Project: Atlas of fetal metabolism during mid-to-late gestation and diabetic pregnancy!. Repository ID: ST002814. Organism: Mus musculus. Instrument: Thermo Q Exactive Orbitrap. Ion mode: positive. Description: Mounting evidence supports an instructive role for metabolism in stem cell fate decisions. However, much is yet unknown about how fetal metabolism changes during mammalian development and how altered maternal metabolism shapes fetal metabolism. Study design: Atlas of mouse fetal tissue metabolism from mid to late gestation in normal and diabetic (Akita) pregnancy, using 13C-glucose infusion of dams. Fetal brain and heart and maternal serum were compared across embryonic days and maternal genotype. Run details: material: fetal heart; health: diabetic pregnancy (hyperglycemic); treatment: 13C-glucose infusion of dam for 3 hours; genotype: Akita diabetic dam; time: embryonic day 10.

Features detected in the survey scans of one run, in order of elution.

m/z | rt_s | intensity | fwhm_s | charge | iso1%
275.0909 | 1363 | 2.3e4 | 295 | - | -
356.0059 | 1363 | 1.3e4 | 335 | - | -
195.9775 | 1363 | 1.1e4 | 110 | - | -
212.0602 | 1366 | 4.3e4 | 75 | - | -
432.2382 | 1370 | 1.4e5 | 20 | 1 | 25
257.1534 | 1370 | 5.1e4 | 189 | - | -
212.1277 | 1370 | 4.9e4 | 58 | - | -
339.2641 | 1370 | 4.7e4 | 16 | - | -
351.9372 | 1370 | 4.6e4 | 334 | - | -
304.2482 | 1370 | 4.0e4 | 20 | - | -
346.9818 | 1370 | 3.5e4 | 330 | - | -
374.9034 | 1370 | 3.2e4 | 27 | - | -
293.2223 | 1370 | 3.2e4 | 20 | - | -
284.1967 | 1370 | 2.7e4 | 37 | - | -
258.2064 | 1370 | 2.6e4 | 23 | - | -
316.2845 | 1370 | 2.2e4 | 23 | - | -
212.0334 | 1370 | 2.0e4 | 44 | - | -
294.2064 | 1370 | 1.9e4 | 20 | - | -
330.2175 | 1370 | 1.9e4 | 23 | - | -
394.3526 | 1370 | 1.9e4 | 20 | - | -
438.3789 | 1370 | 1.8e4 | 20 | - | -
212.0530 | 1370 | 1.8e4 | 23 | - | -
350.3265 | 1370 | 1.5e4 | 16 | - | -
146.1176 | 1370 | 1.5e4 | 30 | - | -
428.2757 | 1370 | 1.4e4 | 20 | - | -
296.0515 | 1370 | 1.3e4 | 26 | - | -
260.2220 | 1370 | 1.1e4 | 20 | - | -
285.2173 | 1370 | 1.1e4 | 13 | - | -
212.1391 | 1370 | 1.1e4 | 65 | - | -
287.2216 | 1370 | 1.0e4 | 33 | - | -
482.4054 | 1370 | 1.0e4 | 16 | - | -
212.0755 | 1370 | 9.6e3 | 23 | - | -
388.2118 | 1370 | 9.4e3 | 16 | - | -
204.1597 | 1370 | 7.3e3 | 44 | - | -
279.1591 | 1373 | 2.2e5 | 23 | 1 | 15
278.2115 | 1373 | 2.1e5 | 16 | 1 | 16
149.0235 | 1373 | 1.6e5 | 23 | 1 | 8
295.2380 | 1373 | 1.0e5 | 20 | 1 | 18
415.2115 | 1373 | 9.1e4 | 20 | 1 | 24
250.0510 | 1373 | 9.1e4 | 34 | - | -
258.2428 | 1373 | 6.9e4 | 16 | - | -
288.2533 | 1373 | 6.3e4 | 20 | - | -
205.0861 | 1373 | 5.0e4 | 23 | - | -
209.0689 | 1373 | 5.0e4 | 37 | - | -
318.3003 | 1373 | 4.8e4 | 20 | - | -
222.1490 | 1373 | 4.8e4 | 20 | - | -
256.0590 | 1373 | 4.7e4 | 37 | - | -
262.2378 | 1373 | 4.6e4 | 20 | - | -
329.0050 | 1373 | 4.3e4 | 23 | - | -
212.1769 | 1373 | 4.0e4 | 51 | - | -
212.1057 | 1373 | 3.8e4 | 134 | - | -
244.2271 | 1373 | 3.6e4 | 20 | - | -
212.0639 | 1373 | 3.4e4 | 44 | - | -
332.2793 | 1373 | 3.2e4 | 16 | - | -
406.2224 | 1373 | 3.1e4 | 23 | - | -
230.2115 | 1373 | 3.0e4 | 16 | - | -
315.2530 | 1373 | 2.9e4 | 16 | - | -
213.0943 | 1373 | 2.9e4 | 30 | - | -
378.9004 | 1373 | 2.6e4 | 334 | - | -
212.1045 | 1373 | 2.6e4 | 220 | - | -
418.8931 | 1373 | 2.6e4 | 348 | - | -
216.1960 | 1373 | 2.6e4 | 20 | - | -
166.0864 | 1373 | 2.5e4 | 23 | - | -
353.2662 | 1373 | 2.4e4 | 16 | - | -
370.2337 | 1373 | 2.2e4 | 23 | - | -
297.1598 | 1373 | 2.1e4 | 23 | - | -
316.1883 | 1373 | 2.0e4 | 20 | - | -
177.0548 | 1373 | 1.9e4 | 23 | - | -
452.8809 | 1373 | 1.8e4 | 26 | - | -
161.0962 | 1373 | 1.8e4 | 23 | - | -
212.1355 | 1373 | 1.7e4 | 30 | - | -
212.0814 | 1373 | 1.7e4 | 186 | - | -
240.1960 | 1373 | 1.6e4 | 16 | - | -
306.3002 | 1373 | 1.6e4 | 13 | - | -
177.1275 | 1373 | 1.5e4 | 16 | - | -
331.0021 | 1373 | 1.5e4 | 20 | - | -
268.1906 | 1373 | 1.5e4 | 23 | - | -
311.9449 | 1373 | 1.4e4 | 26 | - | -
283.2632 | 1373 | 1.4e4 | 16 | - | -
255.2321 | 1373 | 1.4e4 | 23 | - | -
286.2744 | 1373 | 1.4e4 | 16 | - | -
236.1646 | 1373 | 1.4e4 | 16 | - | -
328.2021 | 1373 | 1.3e4 | 20 | - | -
310.2010 | 1373 | 1.2e4 | 20 | - | -
91.0548 | 1373 | 1.2e4 | 37 | - | -
126.0530 | 1373 | 1.2e4 | 23 | - | -
239.1281 | 1373 | 1.0e4 | 27 | - | -
298.2741 | 1373 | 1.0e4 | 34 | - | -
256.9835 | 1373 | 1.0e4 | 23 | - | -
232.1909 | 1373 | 1.0e4 | 13 | - | -
270.2794 | 1373 | 9.7e3 | 13 | - | -
208.1698 | 1373 | 9.4e3 | 16 | - | -
286.2378 | 1373 | 9.3e3 | 13 | - | -
225.1850 | 1373 | 8.9e3 | 13 | - | -
241.2165 | 1373 | 8.4e3 | 16 | - | -
202.0687 | 1373 | 7.2e3 | 342 | - | -
115.1233 | 1373 | 7.1e3 | 30 | - | -
250.1802 | 1376 | 1.2e5 | 20 | 1 | 17
228.1959 | 1376 | 1.1e5 | 23 | 1 | 14
212.0911 | 1376 | 1.1e5 | 41 | - | -
238.1802 | 1376 | 9.3e4 | 20 | 1 | 13
158.1541 | 1376 | 7.6e4 | 23 | - | -
117.0702 | 1376 | 6.8e4 | 23 | 1 | 14
224.2010 | 1376 | 6.7e4 | 20 | - | -
272.2585 | 1376 | 5.3e4 | 20 | - | -
330.1699 | 1376 | 4.9e4 | 20 | 1 | 20
212.0845 | 1376 | 4.6e4 | 165 | - | -
225.1961 | 1376 | 3.9e4 | 20 | - | -
405.1997 | 1376 | 3.8e4 | 27 | - | -
375.9374 | 1376 | 3.3e4 | 23 | - | -
214.1802 | 1376 | 3.1e4 | 23 | - | -
200.1647 | 1376 | 2.3e4 | 30 | - | -
198.1855 | 1376 | 2.3e4 | 20 | - | -
234.1854 | 1376 | 2.2e4 | 20 | - | -
381.2975 | 1376 | 2.1e4 | 13 | - | -
246.1965 | 1376 | 2.1e4 | 20 | - | -
267.2066 | 1376 | 2.1e4 | 16 | - | -
300.2897 | 1376 | 2.0e4 | 20 | - | -
212.0156 | 1376 | 2.0e4 | 26 | - | -
423.2491 | 1376 | 2.0e4 | 23 | - | -
370.9819 | 1376 | 1.9e4 | 37 | - | -
299.2580 | 1376 | 1.8e4 | 27 | - | -
166.9750 | 1376 | 1.8e4 | 44 | - | -
144.1384 | 1376 | 1.8e4 | 30 | - | -
261.1596 | 1376 | 1.7e4 | 20 | - | -
373.9450 | 1376 | 1.7e4 | 327 | - | -
265.1911 | 1376 | 1.6e4 | 20 | - | -
545.9992 | 1376 | 1.6e4 | 23 | - | -
211.1695 | 1376 | 1.5e4 | 20 | - | -
249.1854 | 1376 | 1.5e4 | 16 | - | -
299.3055 | 1376 | 1.5e4 | 30 | - | -
313.9830 | 1376 | 1.4e4 | 102 | - | -
162.1126 | 1376 | 1.4e4 | 26 | - | -
212.1088 | 1376 | 1.4e4 | 89 | - | -
313.1899 | 1376 | 1.3e4 | 16 | - | -
219.0990 | 1376 | 1.3e4 | 16 | - | -
269.1858 | 1376 | 1.3e4 | 13 | - | -
327.0780 | 1376 | 1.3e4 | 13 | - | -
163.0755 | 1376 | 1.2e4 | 34 | - | -
257.2219 | 1376 | 1.2e4 | 20 | - | -
376.3422 | 1376 | 1.2e4 | 13 | - | -
315.1493 | 1376 | 1.1e4 | 23 | - | -
251.1758 | 1376 | 1.1e4 | 13 | - | -
193.1702 | 1376 | 1.1e4 | 13 | - | -
170.1540 | 1376 | 1.0e4 | 20 | - | -
541.0434 | 1376 | 1.0e4 | 23 | - | -
201.1851 | 1376 | 1.0e4 | 16 | - | -
242.1752 | 1376 | 9.9e3 | 27 | - | -
256.2270 | 1376 | 9.9e3 | 13 | - | -
149.0599 | 1376 | 9.7e3 | 34 | - | -
221.0168 | 1376 | 9.6e3 | 356 | - | -
113.1077 | 1376 | 9.3e3 | 38 | - | -
251.1276 | 1376 | 9.2e3 | 27 | - | -
188.1647 | 1376 | 8.9e3 | 23 | - | -
438.8412 | 1376 | 8.3e3 | 16 | - | -
450.0110 | 1376 | 8.3e3 | 20 | - | -
283.2014 | 1376 | 8.2e3 | 13 | - | -
140.9591 | 1376 | 6.8e3 | 48 | - | -
132.9648 | 1376 | 6.3e3 | 45 | - | -
249.1962 | 1379 | 2.0e5 | 20 | 1 | 14
237.1962 | 1379 | 1.7e5 | 23 | 1 | 15
256.2635 | 1379 | 7.8e4 | 20 | - | -
228.2323 | 1379 | 6.4e4 | 16 | - | -
200.2011 | 1379 | 5.2e4 | 16 | - | -
172.1697 | 1379 | 5.0e4 | 20 | - | -
210.1856 | 1379 | 4.4e4 | 20 | - | -
223.1805 | 1379 | 4.0e4 | 16 | - | -
220.1697 | 1379 | 3.6e4 | 16 | - | -
186.1855 | 1379 | 3.4e4 | 20 | - | -
283.2822 | 1379 | 3.0e4 | 125 | - | -
214.2167 | 1379 | 2.5e4 | 13 | - | -
222.1852 | 1379 | 2.3e4 | 20 | - | -
242.2477 | 1379 | 2.1e4 | 13 | - | -
353.2070 | 1379 | 1.9e4 | 23 | - | -
338.3416 | 1379 | 1.9e4 | 17 | - | -
156.1385 | 1379 | 1.9e4 | 23 | - | -
318.9386 | 1379 | 1.8e4 | 37 | - | -
241.0859 | 1379 | 1.7e4 | 17 | - | -
264.2070 | 1379 | 1.6e4 | 13 | - | -
165.1025 | 1379 | 1.5e4 | 23 | - | -
174.1490 | 1379 | 1.5e4 | 27 | - | -
230.1177 | 1379 | 1.3e4 | 23 | - | -
680.4802 | 1379 | 1.3e4 | 17 | - | -
284.2947 | 1379 | 1.2e4 | 30 | - | -
154.1227 | 1379 | 1.2e4 | 30 | - | -
130.9667 | 1379 | 1.2e4 | 34 | - | -
194.1540 | 1379 | 1.2e4 | 20 | - | -
218.1540 | 1379 | 1.0e4 | 13 | - | -
252.1958 | 1379 | 9.9e3 | 13 | - | -
616.1766 | 1379 | 9.6e3 | 34 | - | -
147.0805 | 1379 | 9.5e3 | 27 | - | -
247.1803 | 1379 | 7.8e3 | 13 | - | -
340.0411 | 1379 | 7.3e3 | 37 | - | -
268.1036 | 1379 | 6.5e3 | 41 | - | -
218.9363 | 1379 | 6.4e3 | 44 | - | -
236.0737 | 1383 | 6.5e4 | 20 | - | -
169.1336 | 1383 | 4.2e4 | 30 | - | -
180.1020 | 1383 | 2.8e4 | 27 | - | -
400.8872 | 1383 | 2.5e4 | 70 | 1 | 21
433.3571 | 1383 | 2.3e4 | 20 | - | -
236.2010 | 1383 | 1.8e4 | 14 | - | -
219.0475 | 1383 | 1.7e4 | 17 | - | -
122.0967 | 1383 | 1.4e4 | 17 | - | -
162.0915 | 1383 | 1.3e4 | 20 | - | -
222.1966 | 1383 | 1.2e4 | 14 | - | -
179.1178 | 1383 | 9.7e3 | 25 | - | -
250.1912 | 1383 | 8.6e3 | 24 | - | -
288.2894 | 1383 | 8.4e3 | 14 | - | -
220.1332 | 1386 | 5.3e4 | 23 | - | -
202.1228 | 1386 | 4.8e4 | 20 | - | -
188.9577 | 1386 | 2.8e4 | 27 | - | -
190.9574 | 1386 | 2.6e4 | 27 | - | -
195.1857 | 1386 | 2.5e4 | 17 | - | -
181.1700 | 1386 | 2.5e4 | 17 | - | -
245.2013 | 1386 | 1.8e4 | 14 | - | -
139.1230 | 1386 | 1.7e4 | 34 | - | -
167.1544 | 1386 | 1.1e4 | 14 | - | -
261.1959 | 1386 | 9.5e3 | 21 | - | -
204.1384 | 1386 | 8.0e3 | 17 | - | -
235.9127 | 1386 | 7.4e3 | 36 | - | -
246.2426 | 1390 | 2.3e5 | 18 | 1 | 14
158.0965 | 1390 | 3.7e4 | 20 | - | -
226.1592 | 1390 | 1.5e4 | 21 | - | -
198.0913 | 1390 | 1.4e4 | 14 | - | -
233.9147 | 1390 | 8.1e3 | 32 | - | -
218.2114 | 1393 | 8.0e4 | 21 | 1 | 12
122.0603 | 1393 | 7.9e4 | 25 | - | -
144.0808 | 1393 | 2.0e4 | 18 | - | -
138.0662 | 1393 | 2.0e4 | 45 | - | -
195.1132 | 1393 | 8.2e3 | 21 | - | -
234.0909 | 1393 | 6.0e3 | 65 | - | -
338.8835 | 1393 | 5.3e3 | 51 | - | -
184.1696 | 1396 | 1.6e4 | 34 | - | -
198.0552 | 1396 | 7.0e3 | 14 | - | -
171.0879 | 1396 | 5.8e3 | 18 | - | -
390.9636 | 1396 | 5.4e3 | 191 | - | -
147.0553 | 1400 | 5.9e3 | 21 | - | -
136.1121 | 1404 | 9.3e3 | 39 | - | -
298.3464 | 1404 | 6.5e3 | 40 | - | -
151.0325 | 1411 | 5.8e3 | 18 | - | -
392.9595 | 1414 | 5.8e3 | 156 | - | -
164.9706 | 1414 | 5.0e3 | 119 | - | -
241.2162 | 1414 | 3.3e3 | 33 | - | -
270.3151 | 1418 | 7.7e3 | 40 | - | -
202.9635 | 1418 | 4.0e3 | 40 | - | -
230.2110 | 1418 | 3.9e3 | 73 | - | -
504.8608 | 1418 | 3.6e3 | 22 | - | -
242.2839 | 1422 | 2.4e4 | 51 | 1 | 19
214.2527 | 1422 | 1.7e4 | 65 | - | -
219.1491 | 1422 | 9.6e3 | 65 | - | -
213.1957 | 1422 | 4.0e3 | 40 | - | -
196.0129 | 1425 | 6.6e3 | 195 | - | -
169.0019 | 1425 | 5.1e3 | 163 | - | -
348.3101 | 1425 | 3.8e3 | 51 | - | -
433.0416 | 1429 | 4.0e3 | 29 | - | -
212.1175 | 1433 | 1.0e4 | 36 | - | -
214.9835 | 1433 | 6.2e3 | 254 | - | -
196.1259 | 1433 | 4.9e3 | 223 | - | -
201.1484 | 1440 | 4.7e3 | 148 | - | -
361.2118 | 1440 | 3.9e3 | 44 | - | -
193.0019 | 1444 | 3.3e4 | 191 | - | -
181.9970 | 1444 | 5.3e3 | 109 | - | -
288.1955 | 1444 | 4.6e3 | 134 | - | -
199.1328 | 1444 | 4.0e3 | 47 | - | -
212.0744 | 1447 | 1.1e4 | 66 | - | -
244.2632 | 1447 | 5.2e3 | 33 | - | -
91.0548 | 1447 | 4.7e3 | 47 | - | -
139.0754 | 1447 | 4.2e3 | 95 | - | -
215.2114 | 1447 | 4.2e3 | 25 | - | -
246.1698 | 1447 | 3.8e3 | 25 | - | -
212.1147 | 1451 | 8.6e3 | 32 | - | -
154.9902 | 1451 | 8.0e3 | 22 | - | -
164.1071 | 1455 | 3.6e3 | 40 | - | -
194.9973 | 1458 | 1.4e4 | 198 | - | -
513.9446 | 1458 | 4.5e3 | 123 | - | -
260.1489 | 1458 | 4.4e3 | 36 | - | -
240.1229 | 1458 | 3.3e3 | 22 | - | -
171.0889 | 1462 | 5.1e3 | 29 | - | -
310.2008 | 1462 | 3.8e3 | 40 | - | -
231.1588 | 1462 | 3.5e3 | 22 | - | -
278.2476 | 1462 | 3.5e3 | 69 | - | -
269.2107 | 1465 | 4.1e3 | 205 | - | -
286.2374 | 1465 | 3.7e3 | 76 | - | -
128.0707 | 1465 | 3.3e3 | 36 | - | -
500.8896 | 1469 | 5.1e3 | 113 | - | -
495.9342 | 1473 | 5.6e3 | 152 | - | -
210.0283 | 1473 | 5.1e3 | 138 | - | -
234.1851 | 1473 | 4.0e3 | 76 | - | -
223.1689 | 1473 | 3.7e3 | 88 | - | -
122.0966 | 1473 | 3.4e3 | 29 | - | -
318.2997 | 1473 | 3.2e3 | 80 | - | -
462.1459 | 1476 | 4.8e3 | 134 | - | -
243.1952 | 1476 | 4.5e3 | 149 | - | -
141.0659 | 1476 | 4.5e3 | 154 | - | -
138.0913 | 1476 | 4.2e3 | 94 | - | -
331.1728 | 1476 | 4.1e3 | 58 | - | -
182.0092 | 1476 | 3.9e3 | 120 | - | -
139.0865 | 1476 | 3.5e3 | 40 | - | -
258.2789 | 1480 | 6.5e3 | 47 | - | -
207.0176 | 1480 | 4.9e3 | 105 | - | -
115.0950 | 1480 | 3.8e3 | 54 | - | -
232.1906 | 1484 | 4.0e3 | 84 | - | -
518.8999 | 1491 | 4.2e3 | 123 | - | -
242.1386 | 1491 | 3.5e3 | 54 | - | -
241.1794 | 1495 | 4.5e3 | 51 | - | -
327.1700 | 1495 | 3.5e3 | 40 | - | -
212.1294 | 1498 | 2.8e4 | 43 | - | -
171.1378 | 1498 | 2.0e4 | 73 | - | -
212.0583 | 1498 | 1.6e4 | 33 | - | -
309.1805 | 1498 | 4.5e3 | 83 | - | -
212.1348 | 1502 | 7.7e3 | 40 | - | -
135.1169 | 1502 | 5.5e3 | 223 | - | -
201.1848 | 1502 | 5.0e3 | 239 | - | -
361.1750 | 1502 | 4.4e3 | 84 | - | -
347.1960 | 1502 | 4.2e3 | 58 | - | -
168.1383 | 1502 | 3.7e3 | 18 | - | -
123.1170 | 1502 | 3.4e3 | 47 | - | -
304.2995 | 1505 | 1.9e4 | 47 | 1 | 21
278.0841 | 1505 | 4.1e3 | 22 | - | -
251.1842 | 1505 | 3.6e3 | 43 | - | -
230.2477 | 1509 | 6.5e4 | 40 | 1 | 14
160.1161 | 1509 | 3.3e3 | 48 | - | -
208.1626 | 1513 | 4.4e3 | 105 | - | -
380.1731 | 1513 | 4.3e3 | 65 | - | -
268.1540 | 1516 | 4.6e3 | 176 | - | -
215.1388 | 1516 | 4.4e3 | 194 | - | -
254.1497 | 1516 | 4.1e3 | 61 | - | -
280.1540 | 1516 | 4.0e3 | 86 | - | -
302.1381 | 1516 | 3.8e3 | 58 | - | -
212.0610 | 1520 | 3.1e4 | 75 | - | -
212.1790 | 1520 | 1.9e4 | 29 | - | -
191.1277 | 1520 | 4.6e3 | 212 | - | -
241.1444 | 1520 | 4.2e3 | 54 | - | -
260.1490 | 1520 | 4.0e3 | 54 | - | -
211.0967 | 1520 | 3.9e3 | 25 | - | -
376.3416 | 1523 | 5.4e3 | 156 | - | -
247.2264 | 1523 | 4.5e3 | 120 | - | -
170.1543 | 1523 | 4.2e3 | 22 | - | -
297.2421 | 1523 | 4.2e3 | 98 | - | -
180.1131 | 1523 | 4.0e3 | 32 | - | -
262.1650 | 1523 | 3.7e3 | 25 | - | -
89.0715 | 1523 | 3.4e3 | 18 | - | -
171.0877 | 1527 | 1.1e4 | 75 | - | -
409.2442 | 1527 | 8.0e3 | 180 | - | -
171.1052 | 1527 | 5.1e3 | 123 | - | -
468.3888 | 1527 | 4.7e3 | 154 | - | -
242.2838 | 1527 | 4.4e3 | 83 | - | -
199.1330 | 1527 | 4.3e3 | 54 | - | -
228.2684 | 1531 | 1.0e4 | 54 | - | -
294.1331 | 1531 | 4.2e3 | 154 | - | -
140.0706 | 1531 | 4.0e3 | 22 | - | -
306.2995 | 1531 | 3.6e3 | 36 | - | -
202.2165 | 1534 | 3.1e4 | 40 | - | -
380.3366 | 1534 | 4.3e3 | 108 | - | -
264.2531 | 1534 | 3.5e3 | 29 | - | -
91.0547 | 1538 | 5.0e3 | 57 | - | -
223.1689 | 1538 | 4.4e3 | 96 | - | -
331.1857 | 1538 | 4.0e3 | 61 | - | -
250.1046 | 1542 | 3.4e3 | 32 | - | -
212.1156 | 1545 | 6.8e3 | 36 | - | -
241.1796 | 1545 | 4.5e3 | 32 | - | -
241.2161 | 1545 | 4.1e3 | 50 | - | -
273.1441 | 1545 | 3.9e3 | 36 | - | -
139.0754 | 1545 | 3.9e3 | 25 | - | -
190.1439 | 1545 | 3.9e3 | 29 | - | -
212.1275 | 1549 | 3.3e4 | 43 | - | -
251.1272 | 1549 | 4.5e3 | 43 | - | -
212.0535 | 1552 | 1.1e4 | 75 | - | -
171.1052 | 1552 | 5.5e3 | 29 | - | -
268.1902 | 1552 | 4.0e3 | 64 | - | -
232.1906 | 1552 | 3.6e3 | 32 | - | -
200.2372 | 1556 | 8.7e3 | 89 | - | -
224.0914 | 1556 | 4.9e3 | 208 | - | -
171.1240 | 1556 | 4.7e3 | 58 | - | -
136.1121 | 1559 | 4.2e3 | 110 | - | -
214.2165 | 1567 | 1.2e4 | 50 | - | -
171.1205 | 1567 | 7.8e3 | 236 | - | -
212.1400 | 1567 | 4.9e3 | 42 | - | -
285.1804 | 1567 | 3.8e3 | 67 | - | -
209.1535 | 1570 | 4.7e3 | 236 | - | -
194.1290 | 1570 | 4.0e3 | 43 | - | -
167.0816 | 1570 | 3.7e3 | 25 | - | -
213.1958 | 1573 | 7.6e3 | 71 | - | -
158.1904 | 1577 | 2.8e4 | 67 | - | -
174.1852 | 1577 | 7.9e3 | 57 | - | -
194.1540 | 1577 | 6.3e3 | 42 | - | -
230.2110 | 1577 | 4.6e3 | 114 | - | -
129.0659 | 1577 | 4.1e3 | 46 | - | -
462.1461 | 1577 | 4.1e3 | 35 | - | -
371.3153 | 1577 | 3.8e3 | 42 | - | -
186.2217 | 1581 | 4.1e4 | 176 | 1 | 15
161.0961 | 1581 | 3.6e3 | 25 | - | -
219.1954 | 1584 | 4.4e3 | 200 | - | -
257.2217 | 1584 | 4.3e3 | 212 | - | -
139.0753 | 1588 | 4.3e3 | 28 | - | -
361.1752 | 1588 | 4.2e3 | 123 | - | -
251.1274 | 1588 | 4.2e3 | 49 | - | -
212.0910 | 1591 | 7.8e4 | 28 | - | -
297.2421 | 1591 | 4.1e3 | 49 | - | -
148.0967 | 1591 | 3.9e3 | 25 | - | -
